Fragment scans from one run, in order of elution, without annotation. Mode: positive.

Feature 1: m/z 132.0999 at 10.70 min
76.928; 46
86.092; 929
107.009; 46
111.017; 48
112.016; 139
121.963; 129
132.099; 1000

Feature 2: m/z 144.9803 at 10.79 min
102.942; 50
121.964; 851
122.960; 68
123.945; 36
123.961; 60
124.104; 22
131.959; 407
144.979; 1000

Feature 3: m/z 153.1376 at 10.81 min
135.059; 105
153.140; 1000

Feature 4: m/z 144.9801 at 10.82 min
85.034; 30
86.057; 24
117.958; 25
121.964; 1000
122.967; 27
123.961; 133
131.961; 83
134.977; 21
144.980; 447

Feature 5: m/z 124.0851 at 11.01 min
74.933; 16
83.058; 25
84.040; 12
106.023; 24
107.058; 16
115.963; 16
124.085; 1000

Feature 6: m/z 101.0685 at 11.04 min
89.001; 97
91.503; 88
98.004; 192
101.069; 1000

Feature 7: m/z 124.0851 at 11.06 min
96.043; 21
99.948; 34
115.962; 64
124.085; 1000

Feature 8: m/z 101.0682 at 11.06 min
83.083; 56
88.996; 46
98.005; 133
101.069; 1000

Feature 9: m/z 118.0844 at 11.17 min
76.928; 58
94.943; 53
118.083; 1000

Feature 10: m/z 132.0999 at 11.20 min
78.997; 45
86.094; 488
87.089; 41
87.999; 79
97.007; 38
98.002; 53
101.010; 45
111.020; 49
113.014; 36
115.960; 51
121.965; 54
132.099; 1000

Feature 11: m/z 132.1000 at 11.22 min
86.093; 916
87.093; 58
106.014; 81
110.014; 29
111.017; 124
120.025; 76
121.964; 89
132.100; 1000

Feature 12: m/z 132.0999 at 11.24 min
86.093; 1000
97.009; 72
100.016; 55
115.962; 43
120.022; 43
121.963; 42
123.956; 37
132.100; 1000

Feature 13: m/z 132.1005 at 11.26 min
78.996; 70
86.094; 899
90.977; 41
98.002; 29
106.011; 60
112.012; 31
121.963; 89
123.962; 34
132.100; 1000

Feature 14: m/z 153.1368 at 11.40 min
152.079; 98
152.114; 133
153.025; 58
153.051; 52
153.082; 46
153.108; 104
153.138; 1000

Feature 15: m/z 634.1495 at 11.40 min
223.065; 113
225.062; 89
269.995; 65
271.976; 57
287.008; 68
299.067; 68
300.069; 129
301.055; 64
328.235; 73
372.101; 61
373.097; 145
374.095; 139
375.101; 83
419.398; 83
615.544; 80
631.518; 86
632.549; 127
634.152; 1000

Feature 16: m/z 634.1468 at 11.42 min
115.078; 46
225.046; 105
245.223; 55
264.273; 51
300.068; 64
330.269; 49
357.063; 105
358.067; 66
371.098; 112
372.101; 48
373.102; 107
374.108; 93
572.560; 50
617.540; 50
631.407; 80
631.522; 88
632.102; 74
634.151; 1000

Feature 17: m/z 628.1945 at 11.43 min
223.063; 339
224.060; 77
225.042; 247
226.044; 72
281.050; 120
285.005; 163
297.082; 135
299.060; 335
300.060; 144
355.068; 407
356.067; 153
357.068; 101
359.028; 130
371.100; 1000
372.100; 374
373.097; 188
445.118; 235
446.117; 122

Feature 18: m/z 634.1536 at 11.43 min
153.986; 63
185.008; 81
203.033; 73
223.064; 134
224.059; 116
227.035; 84
300.059; 84
321.234; 69
355.074; 102
357.065; 161
358.061; 88
372.098; 69
373.102; 88
374.057; 65
374.098; 143
447.125; 73
532.439; 81
634.147; 1000

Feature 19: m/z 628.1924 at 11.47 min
223.063; 701
225.057; 346
226.046; 280
266.999; 224
268.978; 206
281.054; 336
285.010; 878
297.084; 224
299.064; 538
301.060; 346
354.998; 238
355.063; 318
356.085; 206
357.065; 210
371.101; 1000
373.101; 215
445.122; 313
625.480; 201

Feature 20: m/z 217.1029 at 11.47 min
133.926; 271
174.957; 82
217.105; 1000

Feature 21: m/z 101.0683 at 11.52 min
98.006; 150
101.068; 1000

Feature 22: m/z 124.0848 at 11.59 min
82.932; 15
108.066; 19
115.960; 35
116.970; 40
124.085; 1000

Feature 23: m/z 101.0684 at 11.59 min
88.999; 62
92.946; 47
98.005; 45
98.993; 39
101.068; 1000

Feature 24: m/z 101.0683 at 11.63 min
89.001; 182
98.005; 240
101.070; 1000

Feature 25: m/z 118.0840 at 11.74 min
116.967; 169
117.954; 97
118.068; 214
118.084; 1000

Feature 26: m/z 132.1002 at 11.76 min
86.094; 1000
109.017; 38
112.010; 71
116.962; 24
121.964; 165
123.960; 60
132.100; 881

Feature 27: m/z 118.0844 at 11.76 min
85.941; 53
94.941; 33
96.939; 67
118.083; 1000

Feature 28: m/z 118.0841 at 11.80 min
116.969; 107
117.946; 68
117.961; 196
118.084; 1000

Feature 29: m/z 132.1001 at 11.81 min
86.093; 560
99.390; 40
99.512; 161
99.587; 48
100.500; 38
108.514; 186
109.516; 113
111.019; 95
111.521; 58
130.583; 38
132.100; 1000

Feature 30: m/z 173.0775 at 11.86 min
100.061; 184
130.060; 360
133.074; 39
173.080; 1000

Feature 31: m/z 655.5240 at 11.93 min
111.118; 61
127.072; 57
155.007; 52
181.160; 57
200.119; 53
231.197; 46
270.103; 43
276.163; 50
284.217; 46
309.279; 75
310.285; 43
344.673; 41
554.539; 57
612.344; 43
617.550; 68
619.568; 68
625.194; 43
655.524; 1000

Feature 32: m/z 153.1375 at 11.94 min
135.927; 54
153.139; 1000

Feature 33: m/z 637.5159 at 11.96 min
106.061; 91
149.129; 106
170.137; 103
179.102; 94
233.153; 109
239.058; 115
290.151; 91
292.302; 88
318.060; 94
330.253; 94
346.275; 100
535.861; 91
558.000; 91
634.488; 142
634.542; 139
635.421; 91
635.496; 311
637.511; 1000

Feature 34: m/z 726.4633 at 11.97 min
184.071; 60
685.437; 1000
686.374; 59
686.439; 491
687.441; 126
688.445; 22
703.434; 23

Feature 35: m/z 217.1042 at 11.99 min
80.945; 226
122.085; 127
133.928; 79
135.931; 127
136.929; 87
151.934; 127
173.087; 91
174.956; 71
176.904; 52
177.951; 91
178.147; 103
178.946; 95
217.104; 1000

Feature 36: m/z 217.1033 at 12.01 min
80.943; 69
90.973; 146
133.927; 73
140.949; 133
143.960; 124
178.111; 52
192.963; 112
193.944; 99
199.047; 90
199.114; 120
217.106; 1000

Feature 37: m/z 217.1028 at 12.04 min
90.972; 81
108.079; 103
169.950; 90
174.950; 124
217.101; 1000

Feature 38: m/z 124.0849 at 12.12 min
82.062; 11
87.890; 11
115.967; 25
116.970; 9
124.085; 1000

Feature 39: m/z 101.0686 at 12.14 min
88.998; 138
101.068; 1000

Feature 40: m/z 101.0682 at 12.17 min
98.003; 58
101.069; 1000

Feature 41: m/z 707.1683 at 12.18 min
184.071; 203
225.050; 59
283.053; 55
299.062; 77
301.060; 65
355.064; 54
356.078; 60
357.061; 65
359.029; 81
361.026; 88
371.101; 57
372.101; 130
373.096; 89
495.263; 46
607.383; 57
663.457; 63
703.561; 59
707.169; 1000

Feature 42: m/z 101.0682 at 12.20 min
79.997; 58
89.001; 101
101.068; 1000

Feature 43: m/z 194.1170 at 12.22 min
107.056; 50
129.047; 35
134.069; 62
135.040; 136
137.107; 57
152.080; 65
152.117; 60
190.988; 50
192.097; 60
194.115; 1000

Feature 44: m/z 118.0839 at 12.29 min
94.942; 48
118.083; 1000

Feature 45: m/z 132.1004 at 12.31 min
86.094; 1000
98.004; 55
115.960; 41
120.024; 53
121.961; 157
123.956; 29
132.100; 610

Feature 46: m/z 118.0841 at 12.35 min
94.940; 51
114.952; 56
118.084; 1000

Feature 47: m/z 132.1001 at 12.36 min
86.094; 1000
109.018; 41
111.016; 114
112.017; 61
114.095; 80
115.959; 36
117.037; 37
121.965; 141
122.968; 63
123.964; 78
132.099; 689

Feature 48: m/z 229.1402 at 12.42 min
119.976; 121
121.972; 184
142.985; 54
145.073; 88
145.953; 60
147.082; 145
149.071; 88
163.964; 103
181.975; 76
184.888; 293
186.068; 82
188.152; 51
189.089; 66
211.118; 79
229.141; 1000

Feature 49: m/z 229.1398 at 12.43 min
119.981; 60
145.072; 42
150.066; 42
161.103; 49
162.988; 71
163.144; 40
173.103; 71
186.979; 58
188.984; 91
189.103; 47
197.089; 80
200.119; 51
200.966; 29
211.116; 62
211.920; 38
227.184; 40
229.139; 1000

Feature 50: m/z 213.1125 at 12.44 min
112.044; 96
123.091; 76
123.113; 92
128.111; 149
130.081; 100
172.032; 137
173.100; 112
186.981; 88
196.128; 185
206.946; 76
213.112; 1000

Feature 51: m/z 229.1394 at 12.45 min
80.945; 53
119.974; 75
127.964; 53
142.992; 62
147.964; 43
150.066; 36
163.963; 96
165.962; 56
174.104; 77
186.985; 81
189.110; 103
204.985; 62
213.052; 43
229.140; 1000

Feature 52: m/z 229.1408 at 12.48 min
115.964; 43
129.962; 31
130.965; 28
139.087; 86
145.953; 55
149.098; 92
158.961; 53
163.962; 136
184.215; 63
184.885; 65
186.983; 49
189.984; 45
197.108; 59
211.123; 39
229.139; 1000

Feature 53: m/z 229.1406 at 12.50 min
102.087; 77
111.141; 57
145.953; 155
149.070; 84
163.963; 111
164.968; 94
186.981; 219
190.100; 61
190.898; 111
211.121; 118
229.139; 1000

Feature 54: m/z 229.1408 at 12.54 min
119.973; 55
119.979; 67
141.985; 31
142.986; 41
147.050; 72
148.085; 144
163.962; 48
181.971; 48
182.979; 65
186.987; 74
189.112; 70
211.127; 43
229.139; 1000

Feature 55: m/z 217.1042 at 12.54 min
151.938; 79
157.027; 55
157.071; 89
170.111; 62
174.955; 62
176.955; 131
200.117; 82
217.104; 1000

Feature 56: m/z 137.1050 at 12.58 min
136.018; 128
136.056; 142
136.085; 356
136.112; 119
137.027; 100
137.064; 59
137.104; 1000

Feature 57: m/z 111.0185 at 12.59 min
78.996; 122
88.001; 1000
97.006; 832
100.006; 154
106.015; 556
109.016; 234

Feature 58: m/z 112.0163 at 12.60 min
78.996; 186
88.001; 128
97.007; 1000
98.005; 489
99.992; 168
100.009; 664
102.008; 95
106.013; 215
107.009; 204
109.017; 124

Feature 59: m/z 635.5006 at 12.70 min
95.081; 56
242.841; 49
264.264; 78
265.251; 68
275.233; 52
328.233; 89
328.325; 85
330.252; 68
335.341; 49
368.315; 50
615.534; 80
622.623; 70
632.534; 63
633.146; 68
633.423; 110
633.480; 200
633.554; 127
635.500; 1000

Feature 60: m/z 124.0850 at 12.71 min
82.062; 7
83.057; 11
84.056; 14
84.956; 13
105.947; 9
106.054; 16
124.085; 1000

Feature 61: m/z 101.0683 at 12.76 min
100.008; 43
100.075; 69
100.947; 36
101.068; 1000

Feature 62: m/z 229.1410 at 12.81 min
119.971; 66
135.106; 79
141.984; 85
142.989; 63
145.952; 124
163.956; 33
165.002; 94
181.104; 91
181.969; 94
184.893; 127
186.976; 160
188.102; 76
188.974; 54
204.987; 60
211.128; 121
212.133; 85
229.139; 1000

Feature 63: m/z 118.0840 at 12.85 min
76.930; 71
94.941; 166
98.947; 193
118.083; 1000

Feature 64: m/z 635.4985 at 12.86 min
151.145; 65
182.091; 100
252.274; 85
264.268; 142
323.251; 59
328.231; 67
330.246; 120
571.512; 87
618.582; 63
632.326; 96
632.438; 114
632.537; 124
632.578; 69
633.379; 77
633.417; 201
633.482; 154
633.541; 776
635.500; 1000

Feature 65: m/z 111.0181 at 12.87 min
78.996; 303
88.003; 834
89.001; 154
90.000; 354
91.006; 183
97.007; 1000
98.005; 177
100.004; 194
106.010; 211
107.006; 183
108.990; 131
109.010; 160

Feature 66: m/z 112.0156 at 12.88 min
82.934; 179
88.002; 261
89.000; 224
97.008; 1000
97.999; 291
100.011; 649
101.008; 194
106.012; 940
107.009; 202
109.016; 194
110.017; 321

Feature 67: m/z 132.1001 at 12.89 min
86.093; 695
87.098; 56
88.000; 51
100.013; 62
109.016; 37
110.011; 64
111.018; 105
114.097; 93
115.962; 45
121.965; 286
132.099; 1000

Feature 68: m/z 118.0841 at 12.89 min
94.941; 61
118.085; 1000

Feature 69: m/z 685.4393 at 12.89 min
99.075; 38
281.094; 47
331.263; 45
350.285; 42
380.225; 46
465.970; 53
475.312; 42
503.315; 42
545.485; 77
649.448; 39
681.450; 91
681.542; 81
682.531; 96
682.573; 87
683.400; 57
683.506; 108
683.558; 330
685.437; 1000

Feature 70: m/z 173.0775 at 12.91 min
130.063; 75
144.100; 79
151.940; 97
173.079; 1000

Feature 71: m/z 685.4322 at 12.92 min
94.904; 24
225.040; 31
276.219; 22
288.698; 19
349.276; 24
545.501; 32
615.526; 41
646.447; 26
647.451; 27
649.486; 34
670.589; 30
671.576; 22
681.533; 28
681.575; 20
682.557; 64
683.125; 37
683.551; 242
685.433; 1000

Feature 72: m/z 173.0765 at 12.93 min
126.125; 82
130.063; 97
173.078; 1000

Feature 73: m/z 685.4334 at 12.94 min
155.180; 31
207.134; 26
217.046; 36
295.940; 23
301.223; 20
307.258; 21
376.278; 22
409.295; 31
428.996; 27
567.490; 29
649.480; 23
665.451; 21
669.525; 22
681.540; 22
682.536; 26
683.458; 42
683.557; 203
685.436; 1000

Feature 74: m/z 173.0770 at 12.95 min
112.904; 60
115.052; 53
133.929; 167
151.939; 67
173.076; 1000

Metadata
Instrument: maXis
Study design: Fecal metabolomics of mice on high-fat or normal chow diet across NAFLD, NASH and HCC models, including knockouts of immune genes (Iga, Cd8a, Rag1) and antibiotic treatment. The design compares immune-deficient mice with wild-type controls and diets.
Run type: blank
Method: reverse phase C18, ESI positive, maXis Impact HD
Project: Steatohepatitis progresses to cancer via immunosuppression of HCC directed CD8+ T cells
